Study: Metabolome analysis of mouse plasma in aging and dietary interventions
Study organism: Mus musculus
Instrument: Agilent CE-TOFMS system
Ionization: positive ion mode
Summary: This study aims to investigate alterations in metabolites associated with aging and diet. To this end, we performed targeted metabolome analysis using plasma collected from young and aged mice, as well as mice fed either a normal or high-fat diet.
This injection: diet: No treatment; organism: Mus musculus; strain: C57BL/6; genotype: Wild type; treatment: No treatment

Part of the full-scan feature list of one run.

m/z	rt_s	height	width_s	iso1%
67.190	786	3.1e3	6	-
51.106	787	2.7e3	87	-
148.098	788	5.6e3	5	-
68.071	789	2.7e3	5	-
134.997	789	4.4e3	6	-
116.986	791	3.8e3	13	-
425.220	793	6.5e3	9	-
107.069	794	3.7e3	5	-
65.818	795	1.1e4	6	-
66.493	795	5.0e3	4	-
66.992	795	3.0e3	6	-
66.230	798	7.9e3	7	-
135.002	798	5.0e3	23	-
118.061	799	2.6e3	3	-
182.033	800	2.8e3	13	-
116.986	801	4.6e3	8	-
117.010	801	2.8e3	8	-
65.766	801	1.3e4	5	-
165.059	801	3.2e3	142	-
66.578	802	4.4e3	6	-
83.149	803	2.9e3	10	-
77.047	807	3.9e3	5	-
210.137	807	7.8e3	5	12
297.239	808	2.6e3	5	-
66.417	809	5.7e3	5	-
425.220	810	6.8e3	14	-
66.530	811	4.7e3	6	-
66.983	811	3.0e3	3	-
66.028	813	8.4e3	7	-
97.202	813	2.5e3	7	-
183.211	814	2.6e3	185	-
66.160	815	1.2e4	20	-
67.166	815	3.2e3	4	-
116.986	816	5.2e3	42	-
162.991	816	3.8e3	41	-
117.010	816	3.1e3	20	-
134.997	817	5.0e3	9	-
425.213	817	6.7e3	21	-
66.615	817	4.4e3	3	-
68.019	817	3.9e3	5	-
